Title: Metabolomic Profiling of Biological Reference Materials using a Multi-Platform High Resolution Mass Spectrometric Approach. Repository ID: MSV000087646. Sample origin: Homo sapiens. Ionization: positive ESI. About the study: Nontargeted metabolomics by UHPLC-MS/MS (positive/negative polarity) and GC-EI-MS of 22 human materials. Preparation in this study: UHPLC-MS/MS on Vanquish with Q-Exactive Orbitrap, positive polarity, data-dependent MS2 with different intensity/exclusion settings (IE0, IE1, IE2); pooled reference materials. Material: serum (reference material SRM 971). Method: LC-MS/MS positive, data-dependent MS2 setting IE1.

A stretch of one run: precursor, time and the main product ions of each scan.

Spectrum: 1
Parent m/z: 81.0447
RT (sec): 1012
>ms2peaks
54.0342,1000
79.0541,37
81.0449,417

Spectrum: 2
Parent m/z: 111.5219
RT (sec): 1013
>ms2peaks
57.9350,36
59.9305,22
70.0650,60
88.0042,585
89.0019,352
97.0095,1000
98.0072,745
102.9560,31
103.0095,21
106.0148,160
107.0125,99
109.0279,33

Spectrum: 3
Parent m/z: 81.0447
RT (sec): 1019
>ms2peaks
54.0342,1000
76.9058,27
81.0448,480

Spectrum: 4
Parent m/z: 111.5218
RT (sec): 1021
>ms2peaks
57.9351,32
70.0652,47
71.0604,21
79.9965,21
88.0042,762
89.0019,508
97.0095,1000
98.0072,643
106.0148,97
107.0122,86
109.0276,81

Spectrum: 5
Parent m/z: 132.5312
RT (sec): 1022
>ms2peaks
79.9965,51
86.0966,85
87.1192,34
88.0044,55
89.0020,768
97.0097,66
98.0072,1000
107.0127,90
117.9596,177
118.9672,101

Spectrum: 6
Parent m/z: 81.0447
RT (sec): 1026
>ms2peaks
53.0392,26
54.0342,1000
81.0449,531

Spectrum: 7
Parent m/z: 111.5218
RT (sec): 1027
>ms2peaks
57.9351,37
70.0652,66
78.9988,46
88.0042,729
89.0019,558
97.0095,1000
98.0072,761
106.0146,111
107.0124,92
109.0277,55

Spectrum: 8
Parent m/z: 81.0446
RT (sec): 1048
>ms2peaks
52.9119,56
54.0341,1000
79.0542,180
81.0450,655

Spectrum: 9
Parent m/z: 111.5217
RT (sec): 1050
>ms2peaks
57.9350,27
70.0653,94
71.0606,20
78.9988,41
79.9966,23
84.0808,22
85.0758,25
88.0042,815
89.0019,518
97.0095,1000
98.0072,667
106.0150,129
107.0125,96
109.0279,46

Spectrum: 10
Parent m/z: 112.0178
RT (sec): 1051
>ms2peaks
70.0596,23
70.0652,39
71.0604,86
79.9962,33
88.0042,52
89.0019,606
95.0601,41
97.0097,40
98.0072,1000
107.0126,180
110.0253,54

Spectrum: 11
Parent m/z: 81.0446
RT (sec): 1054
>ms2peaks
53.0388,100
54.0342,1000
79.0544,213
81.0454,777

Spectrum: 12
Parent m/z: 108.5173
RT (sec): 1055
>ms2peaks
56.0498,375
67.0294,349
67.0545,739
68.0496,715
81.0448,815
82.0651,1000
83.9378,401

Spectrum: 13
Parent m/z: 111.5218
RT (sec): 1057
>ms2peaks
56.0498,31
57.9350,30
68.0495,24
70.0651,102
71.0604,29
78.9987,33
79.9966,23
84.0806,25
85.0759,27
88.0042,839
89.0019,543
95.0606,21
97.0095,1000
98.0072,739
106.0147,144
107.0121,78
109.0279,73

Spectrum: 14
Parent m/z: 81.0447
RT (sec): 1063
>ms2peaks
52.0560,25
54.0342,1000
63.0396,28
79.0541,63
81.0450,434

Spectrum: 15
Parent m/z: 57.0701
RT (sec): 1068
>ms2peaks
50.2704,1000

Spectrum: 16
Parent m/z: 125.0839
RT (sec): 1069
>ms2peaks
51.0391,78
84.0445,390
98.9842,1000
125.0829,283

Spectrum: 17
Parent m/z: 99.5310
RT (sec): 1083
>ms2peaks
55.0546,92
56.9425,61
56.9650,90
57.9351,420
72.9372,61
73.9375,71
84.9460,66
88.0042,666
97.0095,1000

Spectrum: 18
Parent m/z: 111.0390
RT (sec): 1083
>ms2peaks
57.9351,31
87.0041,82
88.0042,644
96.0094,35
97.0095,1000
106.0149,150
109.0278,35

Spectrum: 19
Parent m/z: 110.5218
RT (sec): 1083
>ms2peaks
72.9371,56
77.9986,35
87.0040,1000
88.0041,252
90.9476,36
96.0093,269
97.0095,386
106.0148,55
108.0274,23

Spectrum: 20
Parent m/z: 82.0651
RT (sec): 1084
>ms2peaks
53.0026,29
55.0375,28
56.9651,1000
58.9982,30
71.0292,252
77.0083,33
80.0343,125
80.0578,32
82.0651,65

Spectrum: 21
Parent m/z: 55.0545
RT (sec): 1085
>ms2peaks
51.0232,18
53.0025,171
53.0390,359
55.0546,1000

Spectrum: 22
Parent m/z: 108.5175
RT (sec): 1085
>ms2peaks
67.0543,38
67.9349,109
70.9419,29
77.0007,40
85.0068,153
86.0063,1000
88.9522,33
94.0122,39
95.0116,244

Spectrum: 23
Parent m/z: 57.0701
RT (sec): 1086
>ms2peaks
53.0025,1000

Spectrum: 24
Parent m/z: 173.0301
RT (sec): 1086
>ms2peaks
90.9032,217
99.0033,37
108.9137,42
113.9637,22
122.0192,236
131.9298,343
132.0034,79
148.9768,26
149.9404,1000
149.9799,45
150.0141,599
167.9509,86

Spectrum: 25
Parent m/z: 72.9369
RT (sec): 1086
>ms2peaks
53.0389,45
55.0545,1000
72.9372,159

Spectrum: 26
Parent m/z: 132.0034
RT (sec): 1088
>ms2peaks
72.9371,1000
86.0964,36
88.0042,190
89.0019,114
90.9032,368
90.9476,637
97.0094,224
98.0072,159
99.0033,178
106.0145,27
108.9138,56
108.9583,172
113.9636,591
115.9639,45
117.9595,26
122.0192,369
126.9243,21

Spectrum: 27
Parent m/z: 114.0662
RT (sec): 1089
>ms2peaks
72.9371,1000
90.9476,344
108.9582,50

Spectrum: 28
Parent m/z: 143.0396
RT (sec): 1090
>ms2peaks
55.9347,55
56.9424,65
56.9652,22
57.9429,35
59.9305,31
60.9308,28
60.9578,43
72.0808,21
72.9372,164
73.9375,99
78.9970,39
79.0179,61
88.0232,65
90.9477,137
91.9481,61
97.0076,212
97.0283,24
102.0130,26
102.0219,24
113.9637,93
114.9658,168
118.9675,170
119.9509,54
119.9681,157
120.0236,1000
120.9648,20
125.0232,36
128.9509,36
131.9743,47
132.9762,153

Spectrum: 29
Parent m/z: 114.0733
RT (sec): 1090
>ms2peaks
72.9371,1000
90.9476,356
108.9582,48

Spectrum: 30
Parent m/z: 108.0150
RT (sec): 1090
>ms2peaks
68.9430,42
72.9374,28
80.0495,38
81.0448,159
85.0068,1000
88.0043,35
92.0581,30
94.0121,290
97.0094,34
106.0304,67
